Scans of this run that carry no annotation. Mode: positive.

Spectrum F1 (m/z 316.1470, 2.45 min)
# m/z (Th)	Height
271.1635	22
270.1082	20
252.0844	17
240.1028	98
227.0937	19
222.0938	28
212.1205	14
196.1103	13
194.0987	53
188.0788	15
185.1102	11
184.1133	100
180.0827	62
173.1234	16
169.0790	13
169.0690	11
168.0801	55
167.0685	14
141.0727	20
141.0629	14
130.0880	18
130.0509	12
129.0993	12
124.0426	19
114.0969	12
98.0745	18
86.0982	13
70.0652	19

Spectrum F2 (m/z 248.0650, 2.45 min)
# m/z (Th)	Height
185.0699	9
184.1136	9
184.0916	25
184.0782	13
174.1333	16
162.1313	13
159.9834	20
159.0579	16
159.0469	79
151.0417	12
149.0375	10
141.0702	9
139.0641	16
132.0842	11
130.0651	16
127.0770	21
122.0244	16
118.0690	19
116.0524	12
113.0533	23
113.0432	21
109.0734	16
109.0644	100
97.0000	10
91.0525	9
84.0826	12
81.0743	26
79.0542	15

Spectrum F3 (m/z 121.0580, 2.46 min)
# m/z (Th)	Height
108.0860	4
107.0786	13
107.0720	11
107.0624	3
106.0665	99
105.0600	8
104.0541	2
104.0463	6
103.0552	10
102.0480	4
94.0646	7
93.0713	3
93.0612	2
92.0656	3
92.0576	3
92.0465	4
91.0556	5
91.0508	6
91.0386	2
82.0723	4
81.0710	2
80.0612	4
80.0491	7
79.0597	42
79.0528	57
78.0438	6
77.0395	100
65.0383	4

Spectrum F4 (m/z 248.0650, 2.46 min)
# m/z (Th)	Height
219.1126	13
202.9958	13
202.1286	17
186.0919	17
184.0624	24
175.0902	16
170.0708	14
160.0674	16
159.0998	19
159.0500	100
156.1430	13
146.0642	14
143.0721	16
137.0641	14
134.0549	16
130.0675	43
127.0769	16
123.0234	15
123.0110	27
120.0841	18
117.0656	34
113.0440	20
113.0384	18
109.0730	51
109.0651	89
96.9981	16
84.0885	14
81.0693	30

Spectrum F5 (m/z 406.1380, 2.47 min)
# m/z (Th)	Height
346.1934	6
331.1377	7
313.1375	6
310.1761	6
260.1166	10
260.1038	14
260.0945	13
242.0853	16
231.0852	5
213.1289	12
179.0440	7
177.0332	6
175.1291	9
174.0923	10
162.0224	100
157.0815	7
157.0708	13
157.0635	9
156.0833	10
145.0599	7
144.0135	26
142.0929	7
130.0497	12
120.0537	5
116.0159	14
86.1012	6
84.0434	8
81.0733	9

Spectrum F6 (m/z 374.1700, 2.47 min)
# m/z (Th)	Height
356.1867	19
329.0910	14
296.1338	17
277.1238	27
277.0972	18
268.1556	18
257.9718	17
244.1088	22
205.0463	14
195.1235	100
187.1061	17
183.1254	22
181.0608	26
177.1083	20
175.1192	24
154.0869	18
153.0613	19
151.1029	16
133.0901	33
133.0814	47
130.0531	15
129.1090	19
127.0478	19
116.0747	27
98.0361	18
89.0603	63
84.0428	17
60.0485	16

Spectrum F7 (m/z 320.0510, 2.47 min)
# m/z (Th)	Height
278.1304	10
275.2109	10
228.0997	12
228.0742	12
206.0914	10
200.0766	15
200.0689	16
197.1287	20
191.0948	18
171.0520	11
166.0607	12
161.0943	18
160.0512	10
155.0735	14
152.0596	14
151.1065	24
148.1221	12
144.0862	13
144.0764	10
143.0894	11
143.0812	33
143.0742	13
132.1013	15
126.1311	20
116.0710	100
114.1038	10
98.0639	33
56.0505	11

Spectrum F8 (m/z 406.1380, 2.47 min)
# m/z (Th)	Height
372.1537	5
342.1768	6
306.0717	8
303.1451	7
262.1476	6
261.0993	5
260.1060	17
260.0975	43
254.1214	5
242.0815	7
240.0893	6
213.1273	7
184.0694	6
174.1080	6
173.1007	6
163.0735	6
163.0252	8
162.0341	15
162.0227	100
156.0847	11
144.0125	23
130.0526	15
126.0678	7
116.0199	9
116.0135	7
113.0553	6
109.0290	8
83.0633	9

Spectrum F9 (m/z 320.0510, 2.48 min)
# m/z (Th)	Height
292.1324	10
282.1256	13
261.1264	14
261.0812	13
206.0623	17
202.0763	11
195.1219	13
177.0553	13
172.0743	11
169.0766	11
161.0966	16
155.0740	15
147.0464	24
146.0655	12
144.0784	12
143.0933	32
143.0774	17
141.0693	13
128.0709	16
127.0963	13
116.0710	100
107.0746	11
99.0646	10
98.0579	15
96.0888	10
74.0582	10
70.0656	14
56.0492	16

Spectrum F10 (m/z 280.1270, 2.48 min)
# m/z (Th)	Height
222.1153	4
221.1276	3
220.1209	4
216.0999	3
216.0248	4
202.0513	41
201.0514	10
201.0431	7
200.0853	4
184.1135	4
182.0699	5
181.1079	5
177.1016	8
175.0844	11
172.0787	6
166.0914	7
162.0435	23
136.0641	39
129.1034	4
124.0799	4
121.0865	4
120.0813	100
119.0352	4
114.1120	4
104.1132	5
103.0549	7
91.0599	5
91.0543	6

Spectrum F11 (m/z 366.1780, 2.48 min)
# m/z (Th)	Height
256.0445	11
248.0490	10
245.0796	10
235.1318	14
234.1465	12
223.1579	100
223.1150	12
217.1246	20
215.1528	12
204.0718	11
178.1420	21
178.1327	56
171.0682	13
158.1552	16
158.0687	15
157.0631	15
156.0850	21
156.0730	12
154.0513	34
138.0668	12
130.0476	13
123.0540	20
120.0842	26
115.0474	12
110.0789	26
110.0723	94
98.1075	18
86.0950	17

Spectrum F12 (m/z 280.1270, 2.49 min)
# m/z (Th)	Height
263.0556	3
235.1143	3
222.0794	3
220.9289	4
206.0799	4
202.1476	3
202.0527	19
201.0504	4
192.1156	3
183.0781	4
175.0952	3
175.0864	4
166.0869	7
162.0442	27
151.1026	3
147.0380	3
136.0726	4
136.0624	27
132.0796	3
130.0663	8
130.0521	2
124.0346	3
120.0803	100
119.0369	6
116.0792	4
103.0549	8
101.0199	3
91.0531	5

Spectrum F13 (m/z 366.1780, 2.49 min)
# m/z (Th)	Height
359.2178	30
327.1517	13
252.0770	12
251.1504	18
247.0622	16
223.1558	89
204.0640	17
200.1019	12
179.1478	18
178.1417	39
178.1321	19
178.0922	29
175.0813	18
164.0710	19
158.0978	23
157.0600	18
156.0738	29
154.0508	19
143.0827	21
138.0575	12
128.0725	17
122.0958	15
120.0928	17
120.0804	21
116.0715	16
112.0860	16
110.0746	100
83.0646	13

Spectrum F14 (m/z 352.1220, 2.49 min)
# m/z (Th)	Height
306.1799	19
292.1185	17
281.1438	15
259.0186	16
252.1259	21
224.1251	18
223.1117	14
220.0849	15
219.0728	18
207.0600	36
206.0848	21
200.0725	15
199.0622	17
178.0866	15
173.0674	22
169.1329	21
157.0706	16
156.1112	15
146.0664	23
146.0581	27
136.0773	58
136.0698	21
130.0478	22
121.0880	22
120.0798	100
108.0476	16
102.0601	19
86.0960	20

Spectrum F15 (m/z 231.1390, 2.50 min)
# m/z (Th)	Height
216.0444	3
215.0494	4
205.1454	4
160.1128	7
159.1055	3
146.0959	6
145.0606	3
144.0778	3
142.0883	3
142.0704	4
133.0421	3
130.0715	4
130.0647	4
129.0526	3
128.0502	4
120.0799	3
117.0583	9
111.0828	3
107.0613	3
104.1136	29
104.1053	36
95.0569	3
92.0463	4
86.0974	100
72.0799	18
70.0700	8
69.0732	10
69.0668	3

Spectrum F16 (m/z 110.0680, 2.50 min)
# m/z (Th)	Height
95.0741	12
95.0663	11
95.0473	7
94.0728	14
94.0654	100
93.0706	10
93.0601	7
93.0551	24
92.0544	15
91.0569	11
81.0592	5
80.0499	77
77.0393	23
65.0426	5
56.0462	5

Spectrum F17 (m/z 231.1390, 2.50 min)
# m/z (Th)	Height
215.0553	3
200.1084	4
177.0985	5
160.1130	10
158.0920	4
150.0594	4
148.0625	4
142.0626	3
134.0980	4
132.0453	4
129.0683	5
126.0601	3
121.0974	8
121.0882	4
119.0427	3
104.1072	39
98.0982	3
87.1046	4
86.0980	100
84.0806	5
83.0543	4
72.0849	13
72.0785	11
70.0710	6
70.0636	5
69.0720	27
69.0666	10
55.0530	4

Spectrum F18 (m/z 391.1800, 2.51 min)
# m/z (Th)	Height
355.1913	43
307.1700	48
279.1451	15
263.1431	17
263.1252	14
255.0822	21
240.0704	15
231.1407	17
230.1393	100
229.1625	18
228.1482	34
197.1230	14
196.1008	16
194.1227	13
188.0848	24
182.1253	14
166.0861	16
164.1121	33
156.0786	30
145.0528	22
143.1196	21
128.0732	43
120.0825	17
110.0686	13
86.0980	37
84.0853	14
81.0510	28
70.0740	14

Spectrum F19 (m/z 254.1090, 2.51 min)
# m/z (Th)	Height
238.1032	3
208.0121	3
196.0720	4
195.1168	4
195.0772	11
195.0658	55
152.0467	8
151.0392	100
123.0441	4
121.0911	2
110.0779	2
108.0249	3

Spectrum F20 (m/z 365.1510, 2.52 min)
# m/z (Th)	Height
322.1838	17
311.1895	12
251.1525	20
223.1607	67
223.1490	35
223.1140	14
206.1277	15
192.0764	14
190.0613	17
178.1376	55
175.1305	12
175.1204	53
172.0624	12
166.1279	14
138.0723	12
130.0993	23
130.0485	19
121.1083	12
120.0825	62
120.0757	15
116.0715	19
110.0708	100
101.0146	13
100.0891	20
87.0514	12
84.0822	24
84.0769	12
70.0667	48

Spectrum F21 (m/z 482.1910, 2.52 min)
# m/z (Th)	Height
428.1789	8
422.2093	15
421.1584	10
412.1731	8
379.1785	10
335.1499	7
332.1780	10
293.1179	10
285.1100	10
285.1011	7
246.0748	7
234.1245	12
225.1199	10
221.0892	11
207.1074	7
177.1112	8
177.0574	7
175.1228	18
168.0704	8
150.0914	7
148.0807	11
130.0853	10
128.0761	7
128.0706	15
125.0807	7
121.0637	7
116.0213	9
110.0601	100

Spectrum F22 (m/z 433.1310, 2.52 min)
# m/z (Th)	Height
417.2535	65
369.1356	43
347.1075	73
316.1520	47
290.1579	48
289.1562	65
287.1091	38
283.1106	46
217.1450	39
217.0839	39
203.1077	61
201.1158	40
197.0792	53
192.0909	39
184.0837	58
183.0219	41
173.0914	42
166.0719	36
159.1080	41
148.0626	100
146.0662	37
130.0864	74
128.0409	51
127.0896	44
119.0608	40
111.0862	62
104.1159	45
93.0590	45

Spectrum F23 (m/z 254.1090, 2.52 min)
# m/z (Th)	Height
254.1053	4
238.1693	4
238.0410	3
196.0859	5
196.0659	5
195.0668	65
194.1227	4
192.0767	3
190.0205	3
164.1090	3
159.1171	3
153.0042	4
152.0435	4
151.0382	100
150.0920	4
148.0720	3
138.0902	4
137.0901	4
135.0824	4
132.0524	4
130.0892	3
127.0726	7
123.0759	4
123.0497	12
123.0399	5
111.0776	5
110.0736	7
96.0788	3

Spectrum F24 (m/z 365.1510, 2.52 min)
# m/z (Th)	Height
320.1965	22
279.0988	15
251.1493	27
223.1593	100
219.1040	14
191.1194	18
190.0690	16
178.1297	39
175.1192	63
173.0721	20
172.0642	17
158.0966	13
148.0546	14
146.0623	13
136.0576	25
130.1061	20
130.0519	20
121.0018	15
120.0876	26
120.0815	62
116.0690	37
112.0909	13
110.0738	35
110.0685	33
101.0188	24
84.0808	36
70.0707	13
70.0638	50

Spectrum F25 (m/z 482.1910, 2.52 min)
# m/z (Th)	Height
439.1952	15
428.1831	24
399.2314	19
391.2394	19
385.1785	29
353.0945	15
246.0784	26
237.1223	18
234.1254	28
225.1309	21
221.0949	16
200.0665	14
192.0726	21
190.0771	14
175.1163	17
146.0604	38
145.0815	34
142.0834	19
139.0611	20
130.0857	26
128.0720	35
126.0620	39
116.0750	16
112.0495	14
110.0598	100
108.0427	18
84.0856	14
82.0678	32

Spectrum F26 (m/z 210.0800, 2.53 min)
# m/z (Th)	Height
192.1426	7
192.1048	23
192.0693	7
183.0930	7
167.0774	7
166.0891	10
165.1061	12
164.1061	100
150.0950	17
150.0877	26
148.0864	15
148.0742	20
148.0114	7
138.0917	18
137.1143	14
136.1135	20
136.0791	26
136.0688	10
134.1027	8
134.0658	10
129.8690	9
123.0779	13
108.0455	10
105.0698	7
94.0738	10
93.0719	8
91.0569	7
83.0911	9

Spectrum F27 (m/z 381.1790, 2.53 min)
# m/z (Th)	Height
270.0595	10
253.1089	12
251.1046	17
251.0915	73
220.1492	10
219.0684	55
217.0967	13
210.1173	13
208.0666	19
207.1028	10
207.0664	85
189.0946	10
177.0997	12
177.0546	100
175.1234	14
175.0398	27
165.0170	13
156.0717	29
149.0239	20
146.0310	10
145.0301	17
132.0526	14
131.1322	12
130.0520	20
120.0839	14
116.0759	16
112.0847	12
110.0713	31

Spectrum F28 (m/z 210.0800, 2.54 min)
# m/z (Th)	Height
192.1066	21
183.1027	29
182.0904	16
181.0783	14
173.1149	16
169.0102	13
167.0906	13
166.0913	13
166.0765	12
164.1039	100
150.0910	38
148.0822	17
148.0760	29
138.0876	20
137.1070	17
136.0774	44
135.0820	12
128.0755	21
123.0974	13
123.0071	12
120.0823	45
112.0828	18
110.0891	17
110.0645	16
108.0818	19
107.0880	16
91.0529	32
58.0675	12

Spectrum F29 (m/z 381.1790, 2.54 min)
# m/z (Th)	Height
364.1787	10
322.1756	10
252.0950	15
251.0942	74
219.0633	13
213.0643	11
207.0671	100
189.0859	16
188.0692	18
178.0666	10
177.0555	60
177.0482	23
175.0412	14
171.0514	11
169.1349	10
168.1425	13
165.0178	10
156.0771	25
154.0480	15
149.0254	10
136.0751	10
130.0515	23
126.0524	13
120.0842	36
114.1022	10
110.0704	27
107.0843	10
91.0516	15

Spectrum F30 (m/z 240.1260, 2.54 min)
# m/z (Th)	Height
205.1358	15
203.9811	15
176.1089	20
169.0911	12
164.1105	13
159.1126	14
152.9927	15
152.0708	21
150.0956	100
142.0760	15
135.0898	16
130.0634	14
128.0531	20
124.0826	12
123.0929	55
122.0999	19
119.0402	26
107.0660	11
100.0825	15
97.0672	26
94.0729	14
93.0692	12
84.0860	15
84.0810	19
83.0587	15
80.0568	15
79.0545	11
77.0415	13

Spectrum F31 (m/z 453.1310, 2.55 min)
# m/z (Th)	Height
380.1541	7
364.1943	7
355.0831	6
353.0977	6
340.1606	6
292.1296	6
292.0799	17
291.0856	8
291.0709	19
290.0637	16
275.0560	6
272.0569	17
266.1414	6
265.0806	7
262.0669	7
261.0807	6
194.1005	6
180.0987	7
180.0908	12
164.0711	26
156.0748	7
147.0256	25
146.0716	25
146.0599	100
131.0539	6
120.0877	8
110.0676	6
87.0560	7

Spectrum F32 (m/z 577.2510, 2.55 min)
# m/z (Th)	Height
577.2463	17
559.3402	11
559.2959	8
514.2740	7
487.2478	8
446.2374	20
445.2262	31
435.1383	7
421.0658	7
418.1655	6
392.1370	7
377.1959	14
377.1726	7
358.1978	47
318.1708	6
314.1371	9
261.0472	9
251.0927	7
246.1529	8
245.1525	100
208.1318	13
207.1254	6
201.0876	39
173.0995	7
173.0876	11
168.0771	7
166.0761	15
160.0314	8

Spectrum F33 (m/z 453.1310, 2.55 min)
# m/z (Th)	Height
436.2071	14
383.1687	14
356.1012	19
355.0892	15
292.0755	38
292.0638	19
291.0592	23
290.0753	16
280.1802	14
275.0414	29
272.0590	20
270.1865	15
261.0863	18
247.0720	29
192.0665	18
180.0987	17
176.0758	15
174.0591	16
164.0708	16
147.0226	33
146.0591	100
140.0372	17
130.0885	15
130.0517	38
129.0997	15
116.0715	17
114.1059	18
70.0720	17

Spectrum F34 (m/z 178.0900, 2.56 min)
# m/z (Th)	Height
163.1008	24
163.0849	9
162.0893	39
147.1182	10
147.0877	13
146.0990	14
145.0895	10
144.0778	7
137.0829	8
136.0767	22
135.1110	21
135.1012	29
134.0979	100
132.0902	22
132.0820	37
130.0660	27
121.1000	19
121.0896	73
120.0858	27
117.0706	13
117.0550	15
109.0768	7
107.0682	17
105.0682	8
104.0504	15
91.0537	22
80.0509	8
79.0566	21

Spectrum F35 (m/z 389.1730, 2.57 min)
# m/z (Th)	Height
372.1356	17
330.1259	11
243.1340	35
243.1234	21
206.0468	17
201.1250	36
197.1316	34
195.0759	11
175.1232	28
171.1220	27
171.1083	14
158.0963	15
157.0615	14
150.0831	13
143.1185	100
132.1087	14
132.0996	23
130.0532	11
129.0720	33
129.0631	77
102.0561	23
86.1011	19
86.0960	34
85.0467	11
84.0482	59
84.0398	15
72.0800	35
70.0625	11

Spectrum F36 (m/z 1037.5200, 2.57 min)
# m/z (Th)	Height
1037.5074	100
1019.5245	2
1019.4752	5
943.0553	2
835.8447	3
834.4269	4
816.3795	4
799.4044	2
799.3774	2
786.7307	2
779.2098	2
740.3436	2
671.1170	4
652.1462	2
651.1962	5
631.3553	5
631.3331	14
621.3287	5
592.2344	2
580.1740	2
572.2814	2
561.0525	2
497.2160	2
475.9664	3
425.1678	2
387.1573	2
280.1107	3
134.0497	3

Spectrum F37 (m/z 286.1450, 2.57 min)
# m/z (Th)	Height
255.0674	11
214.1221	11
213.0736	11
197.0790	9
174.0994	16
173.0934	100
169.0831	14
165.0558	17
159.0860	12
154.0014	8
147.0516	15
147.0424	24
137.0568	11
136.0782	16
129.1050	10
123.0455	40
122.0959	43
119.0560	13
119.0477	16
116.0698	28
112.1144	10
110.0670	8
95.0556	14
86.0956	8
84.0876	15
84.0430	13
81.0704	15
70.0662	90

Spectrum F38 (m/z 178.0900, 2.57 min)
# m/z (Th)	Height
163.1057	36
162.0937	28
148.1100	10
148.0790	14
146.1033	9
146.0900	9
135.1106	40
135.1016	34
134.0974	100
133.0450	8
132.0818	43
130.0703	16
130.0639	10
121.0910	30
121.0805	10
120.0836	19
117.0553	19
116.9720	12
109.0794	10
107.0771	9
107.0493	11
106.0670	8
106.0615	14
105.0728	14
104.0492	8
93.0636	17
92.0642	11
79.0598	18

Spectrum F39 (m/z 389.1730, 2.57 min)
# m/z (Th)	Height
259.1663	9
243.1393	24
243.1299	11
242.1522	9
241.1153	12
241.0757	8
230.1439	13
223.0741	9
201.1216	12
197.1354	20
197.1267	19
178.0519	9
175.1157	17
172.1284	12
171.1129	11
171.1027	11
143.1199	38
140.0800	14
132.1069	16
132.0993	35
130.0481	9
129.0729	38
129.0639	100
120.0804	10
102.0594	32
86.0978	26
84.0519	9
84.0453	27

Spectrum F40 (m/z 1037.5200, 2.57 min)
# m/z (Th)	Height
1020.5038	100
1019.5087	38
1019.4800	41
1017.8138	18
994.1231	20
835.4257	16
834.4335	35
816.4310	32
801.7704	14
779.7948	25
745.2443	23
715.1755	15
705.5684	16
695.1532	19
665.7464	46
651.1351	15
632.3928	23
570.1855	22
531.1552	30
521.0030	15
497.1659	15
488.2294	22
462.2396	14
462.1200	29
360.0978	14
243.1358	22
163.0735	19
129.0720	22

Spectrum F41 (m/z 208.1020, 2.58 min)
# m/z (Th)	Height
191.1239	8
190.1224	100
175.0999	9
174.0936	10
173.1168	10
172.1120	95
171.1074	2
162.1306	9
158.0998	3
157.0920	6
148.1080	6
147.1012	4
146.0971	18
133.0536	5
95.0623	4
84.9601	4

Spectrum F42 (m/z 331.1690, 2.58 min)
# m/z (Th)	Height
288.1419	13
244.0995	81
243.1096	15
242.1516	13
234.1214	12
217.1272	13
197.1277	15
187.1145	14
187.0412	22
186.1245	16
185.1662	14
183.0738	11
181.0903	11
181.0447	19
169.0176	14
167.0531	10
166.0506	33
159.0542	12
159.0429	13
155.0819	19
144.0844	44
128.0698	17
127.0911	13
89.0703	11
86.0989	100
86.0932	50
84.0801	14
70.0618	11

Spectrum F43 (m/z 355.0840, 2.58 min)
# m/z (Th)	Height
296.1623	38
295.1620	28
292.0843	27
248.0125	24
228.0789	36
226.0733	27
225.0789	45
225.0714	41
222.1187	24
222.0651	42
221.0564	79
209.0451	88
203.0450	29
191.0381	72
191.0296	35
180.0688	100
163.0458	38
162.0641	27
162.0545	53
162.0450	26
156.0774	27
151.0424	75
151.0347	30
146.0600	29
130.0488	36
127.0487	28
110.0506	25
84.0484	33

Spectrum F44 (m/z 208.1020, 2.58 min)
# m/z (Th)	Height
191.1306	4
191.1210	4
190.1236	100
175.0984	4
174.0913	7
173.1169	13
172.1126	88
171.1118	7
163.1233	4
162.1267	6
158.0951	4
157.0907	7
148.1105	5
147.1087	4
147.1002	3
146.1051	6
146.0954	17
132.0844	3
132.0440	2
121.0950	2
91.0584	3
84.9643	3
84.9569	3

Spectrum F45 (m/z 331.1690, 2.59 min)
# m/z (Th)	Height
314.1769	23
245.0576	19
244.0969	100
232.0919	11
227.1446	14
202.0312	19
199.1881	11
187.0471	35
187.0341	22
186.1263	12
185.1714	27
181.0578	27
173.0899	21
159.0421	19
155.0901	11
155.0833	15
152.0596	13
147.0649	13
144.0768	20
141.1054	13
138.0554	11
128.0717	11
127.0839	11
116.0741	24
110.0643	16
86.0967	79
72.0904	11
72.0832	15

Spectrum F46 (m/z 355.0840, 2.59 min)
# m/z (Th)	Height
338.1291	10
296.1500	18
295.1764	15
295.1632	9
274.0699	19
247.1445	10
225.0768	100
221.0578	69
209.0435	21
209.0346	9
208.0615	18
193.0450	9
191.0364	23
180.0674	59
177.0641	15
175.1193	12
167.0337	13
162.0544	27
156.0724	12
151.0490	13
151.0411	54
151.0322	17
149.0207	12
146.0614	10
144.0458	9
130.0564	31
119.0753	10
94.0581	9

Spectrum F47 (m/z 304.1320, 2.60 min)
# m/z (Th)	Height
286.1631	13
260.1529	24
259.1443	100
246.0770	32
245.0874	19
227.1227	15
200.0875	20
200.0724	50
175.0894	60
174.0649	20
174.0564	25
160.0791	44
160.0668	20
160.0395	40
159.1265	18
159.1143	87
151.0713	13
150.0807	21
149.0751	13
148.0780	15
148.0406	35
147.0506	18
145.0973	37
136.0263	17
130.0696	16
130.0266	15
100.0769	17
84.0441	15

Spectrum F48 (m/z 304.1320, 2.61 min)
# m/z (Th)	Height
259.1467	46
259.1173	13
245.0974	14
234.1713	16
213.1123	11
200.0732	100
199.0897	9
182.0587	9
175.1001	19
175.0883	24
174.0560	25
174.0466	9
171.0841	12
164.0409	10
161.0726	14
160.0791	15
160.0439	15
159.1139	39
155.0863	14
148.0420	14
147.0409	8
145.0955	13
129.0734	10
128.0493	9
123.0784	11
100.0767	16
84.0434	29
72.0830	20

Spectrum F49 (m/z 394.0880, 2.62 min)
# m/z (Th)	Height
310.1794	9
265.0712	21
212.1271	7
192.0711	10
188.0792	8
188.0651	7
182.0505	10
177.1485	10
175.1293	12
175.1165	22
175.0688	7
175.0397	8
158.0849	8
157.1218	7
151.0801	6
149.0850	10
149.0228	20
148.0766	100
146.0697	19
146.0592	47
131.0924	7
130.0500	7
124.0795	9
120.0804	30
116.0748	13
114.1037	7
110.0807	8
70.0716	11

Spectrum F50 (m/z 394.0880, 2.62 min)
# m/z (Th)	Height
335.1756	13
322.0610	19
277.0552	11
266.1900	11
265.0782	11
265.0680	36
251.0420	11
220.0573	13
219.0736	11
219.0620	33
210.1253	13
203.1130	18
192.0717	11
192.0613	16
175.1186	28
158.0890	17
149.0804	19
149.0249	19
148.0774	100
146.0605	79
140.0820	11
130.0875	36
130.0689	12
128.0841	19
126.0569	14
120.0814	36
116.0722	58
70.0646	19

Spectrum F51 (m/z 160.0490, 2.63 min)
# m/z (Th)	Height
158.0960	11
147.1068	7
146.0709	6
145.0912	100
144.0837	13
144.0749	24
144.0456	10
142.0635	8
141.0671	7
133.0505	9
132.0469	7
131.0699	11
130.0642	9
129.0692	10
121.0932	7
117.0802	9
117.0636	19
117.0551	10
115.0540	26
114.0417	8
104.0493	9
103.0577	6
90.0460	11
80.0482	6
78.0482	7
77.0439	15
77.0361	8
75.0247	5

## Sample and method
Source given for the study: cover crops
Preparation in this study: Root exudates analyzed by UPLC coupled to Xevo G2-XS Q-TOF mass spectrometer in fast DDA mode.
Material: root exudate
Dataset: CoverCrop RootExudates LCMS/MS DDA
Tags: cover crops
